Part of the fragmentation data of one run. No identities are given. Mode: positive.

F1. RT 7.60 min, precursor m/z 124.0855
94.0349 36
102.1130 35
124.0864 100

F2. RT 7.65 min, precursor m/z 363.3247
98.9827 100
109.1012 33
151.0908 46
176.0689 40
226.9824 52
248.1157 17
320.2891 34
323.0630 43
324.2433 49
330.3790 38
347.3135 46
361.2399 26
363.3260 46

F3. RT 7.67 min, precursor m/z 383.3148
101.0633 35
145.1227 41
145.8468 8
156.1419 38
160.8293 25
167.0937 20
173.1539 100
174.1595 44
177.9947 29
182.9970 46
206.0672 20
208.1929 17
245.9507 15
249.2634 29
298.7791 34
302.6989 21
331.2109 37
337.1637 25
341.3305 32
343.0258 44
343.1252 36
345.2016 25
351.1478 24
365.2945 30
383.3158 94

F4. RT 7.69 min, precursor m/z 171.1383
82.0226 30
130.9679 37
135.9259 32
171.1399 100

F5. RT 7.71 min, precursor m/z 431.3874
90.9796 39
111.1184 33
138.9814 28
163.1189 38
165.0868 100
178.9745 50
221.0406 35
235.8703 33
235.9405 9
250.0925 26
255.2495 49
276.9399 20
294.8675 21
332.2643 34
346.8062 20
369.2182 36
429.3676 82
431.3826 61

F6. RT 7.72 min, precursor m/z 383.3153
96.0896 20
98.9835 23
125.0305 25
140.0686 27
145.1222 29
155.1397 7
159.8876 27
173.1515 25
174.1537 35
177.1309 16
191.1643 28
200.0445 21
203.9890 22
229.0146 12
245.1591 26
301.8207 27
309.1625 30
338.8665 17
341.3523 17
341.3927 15
345.2255 24
381.2650 19
381.3450 20
383.3142 100

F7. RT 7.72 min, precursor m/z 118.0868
95.3194 14
118.0868 100

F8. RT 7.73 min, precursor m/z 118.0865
95.4554 22
99.9511 17
105.5201 25
107.5164 21
118.0864 100

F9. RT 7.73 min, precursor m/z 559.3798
82.9415 18
184.8869 16
219.0560 13
219.9101 14
220.9314 17
263.7841 6
297.9513 24
320.7269 18
327.8510 2
369.3023 12
369.8144 13
380.8096 8
384.3169 8
389.1646 14
402.9798 12
415.3448 17
419.7441 10
453.3575 18
455.7734 11
485.1165 10
503.1234 13
513.3775 10
518.8151 18
519.2634 15
519.7120 20
529.1677 11
546.0328 20
550.2683 11
551.8737 5
556.4224 6
557.3654 15
559.3789 100

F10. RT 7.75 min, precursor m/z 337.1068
133.0854 28
151.0932 23
168.9695 26
171.2044 8
220.9460 21
226.9494 24
229.1078 17
233.8960 26
308.8899 29
312.8507 19
317.8672 25
321.3145 31
331.8730 22
335.2188 100
335.3042 25
337.1067 86

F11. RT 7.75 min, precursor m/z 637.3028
80.9494 65
125.0349 60
133.0785 75
254.8019 62
283.2680 61
313.2270 61
325.0348 58
337.0231 92
357.1970 50
358.7918 39
365.1839 75
372.1154 43
383.3119 56
393.0803 72
469.1111 51
471.2319 46
480.6953 69
505.3328 51
509.8296 39
525.1671 99
525.1852 100
569.3215 74
577.4330 69
577.4951 60
578.4338 60
580.4800 36
581.2399 94
586.4055 40
589.1286 83
598.9839 38
612.0745 67
614.3489 44
629.9583 62
634.4169 65
634.4720 57
635.3954 61

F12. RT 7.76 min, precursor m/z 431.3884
83.0864 53
90.9777 43
120.9607 36
131.9731 14
137.0941 45
152.0870 39
157.0846 9
165.0938 100
166.0953 29
173.0588 41
190.1051 48
194.9931 45
202.0091 63
213.0019 7
221.9519 10
226.9528 46
227.0004 41
267.2696 30
288.0964 39
320.8657 17
329.0794 19
359.3418 41
370.7630 26
387.1317 44
409.7643 35
429.3040 36
429.3785 59
429.4811 16
431.3855 26

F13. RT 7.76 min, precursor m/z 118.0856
98.5094 12
107.6153 3
107.6318 3
118.0858 100

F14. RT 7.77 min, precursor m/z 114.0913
114.0912 100

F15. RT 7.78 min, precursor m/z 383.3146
80.9475 25
81.0656 24
97.0996 26
103.0755 32
109.0969 19
138.1342 11
145.1211 43
155.1470 13
163.1340 16
169.1969 14
173.1534 55
174.1554 24
175.1572 23
191.1664 58
191.9954 6
233.1485 15
241.9355 13
282.3083 10
316.8612 16
374.9584 15
381.1934 29
381.3214 20
381.3475 13
383.3143 100

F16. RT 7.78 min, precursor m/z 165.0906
124.0830 100

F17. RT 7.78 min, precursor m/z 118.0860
96.5128 27
99.1872 21
118.0858 100

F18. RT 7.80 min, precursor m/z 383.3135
90.9018 24
100.1180 28
112.1160 25
114.1395 31
125.0993 24
145.1212 43
146.1237 31
155.1372 18
163.7948 20
167.0343 11
173.1510 71
174.1615 40
177.1281 24
184.9787 30
191.1652 53
208.0291 18
220.9548 4
284.8124 17
293.0335 25
302.8125 35
341.3443 26
343.3567 20
345.2269 18
349.9227 22
350.7674 14
360.3221 24
383.3119 100

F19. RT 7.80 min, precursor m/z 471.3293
146.9723 9
176.0820 16
205.9669 14
283.2678 13
305.8088 9
364.9862 14
370.3533 20
372.7982 6
430.1403 11
455.2681 11
464.6906 8
469.3562 13
469.3864 13
471.3263 100

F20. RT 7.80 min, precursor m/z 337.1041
184.2008 39
202.0287 11
203.7901 15
222.0376 4
229.1137 29
265.1061 21
270.1306 32
334.8964 30
335.2239 39
337.1010 100

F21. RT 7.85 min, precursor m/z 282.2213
101.0012 3
134.0950 11
149.1275 7
182.8919 6
238.8809 5
242.2511 13
250.1709 9
259.9107 10
282.2231 100

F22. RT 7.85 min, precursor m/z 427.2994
78.9867 4
156.1466 42
158.9613 28
165.0848 23
191.0271 19
218.9734 33
233.8989 38
295.8786 25
324.3576 13
329.0612 35
344.7838 14
367.1771 23
374.8661 35
389.1878 15
425.1905 27
425.2904 57
425.3503 19
427.3004 100

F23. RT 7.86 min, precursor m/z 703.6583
104.0466 12
222.8768 11
231.1373 13
271.1542 17
275.0836 11
322.9735 13
328.8449 12
330.2343 12
335.1402 18
340.1520 14
355.1259 11
363.3232 100
363.3802 18
363.8894 16
364.0335 11
364.3291 26
373.1015 14
383.1132 13
383.3156 13
394.8953 15
435.8821 12
461.9349 11
479.9630 12
483.3487 19
484.3676 12
499.2065 13
539.5805 15
543.2255 15
577.4661 13
578.4380 21
614.4717 17
629.8682 12
643.9004 13
644.5261 13
663.1918 11
672.9186 12

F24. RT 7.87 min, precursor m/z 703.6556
96.9196 10
216.9309 8
252.8888 9
271.9865 7
294.0964 6
311.2879 8
326.9012 10
329.2309 9
332.1157 10
332.8951 7
337.1268 11
354.8039 7
359.2061 7
363.3221 100
364.3297 24
364.4017 8
365.3282 7
366.8193 6
383.3119 11
384.3167 6
389.1801 6
395.1839 13
441.1777 9
494.1648 10
529.4464 9
544.9044 8
577.4536 9
579.4506 7
601.4581 8
620.6672 9
636.8929 10
667.3558 11
673.9868 12
683.5374 7
701.1019 8
701.5283 7

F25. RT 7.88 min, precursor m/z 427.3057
86.0959 48
111.0807 34
164.0809 37
165.0210 18
165.1181 20
165.1462 9
184.9004 46
186.8899 45
189.0950 52
275.2090 63
324.3220 22
393.1591 12
408.3811 39
425.2907 40
425.3423 22
427.3035 100

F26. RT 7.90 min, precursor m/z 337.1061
80.9476 8
85.1064 16
148.9432 12
151.0932 14
171.9883 7
229.1079 12
233.9203 7
258.8863 14
259.8628 10
276.8737 11
277.2112 12
290.8835 7
304.8676 15
310.8496 16
312.1092 9
319.2830 9
335.2460 14
337.1056 100

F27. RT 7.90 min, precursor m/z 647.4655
90.0623 18
95.0847 23
96.9196 19
138.9158 12
155.0184 18
188.1094 17
189.1278 20
249.2129 18
260.2572 17
261.9082 20
314.8723 14
367.1908 20
395.2195 5
400.7241 26
401.1301 7
465.8144 13
509.0085 20
516.8063 18
545.8655 11
551.1219 16
566.4175 14
577.4371 46
578.4510 25
580.4370 25
589.3796 6
605.2915 16
607.1711 16
607.4111 9
609.0830 10
617.7832 9
638.2131 9
644.5215 7
647.4678 100

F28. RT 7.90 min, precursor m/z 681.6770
103.0776 52
111.1163 35
145.1252 66
146.1253 28
173.1516 81
173.1739 38
174.1564 29
181.9495 42
184.8896 28
187.0204 25
191.1645 43
197.2287 32
205.1234 25
266.8408 35
283.2613 39
301.2097 24
323.1845 27
339.3346 32
341.3422 100
342.3410 27
342.7788 47
350.0605 38
353.8348 33
367.2154 45
383.3236 35
434.8329 49
443.9463 25
526.8880 28
565.9918 50
577.4139 24
592.5305 35
613.3786 31
625.4608 37
633.9664 25
658.4396 32
666.9143 28

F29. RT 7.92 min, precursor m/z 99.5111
89.6890 15
99.5114 100

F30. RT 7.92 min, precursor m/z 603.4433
174.1457 7
218.8469 5
228.1398 15
255.2207 7
262.2201 10
267.8221 4
280.8405 12
310.1662 10
319.1868 10
337.1046 10
349.2312 12
377.2137 12
379.0073 4
391.1904 10
393.2298 10
448.1697 8
449.3067 12
469.3733 10
488.4273 8
515.0854 4
518.7238 7
527.6635 9
588.5395 6
595.9755 12
599.0223 8
600.4634 10
601.3990 8
603.4415 100

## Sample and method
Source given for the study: Homo sapiens
MS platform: maXis
Study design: Personal beauty products brought in by volunteers were analysed by LC-MS/MS to catalogue ingredients that later appear on skin. The products were sampled before the study (T0) and when volunteers returned to their normal routine (weeks 7-9). Each run is one product from one volunteer.
Preparation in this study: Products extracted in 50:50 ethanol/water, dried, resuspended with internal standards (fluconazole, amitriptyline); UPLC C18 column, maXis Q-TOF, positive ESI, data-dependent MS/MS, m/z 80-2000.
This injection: method: UPLC-Q-TOF maXis positive mode; material: personal beauty product
Project: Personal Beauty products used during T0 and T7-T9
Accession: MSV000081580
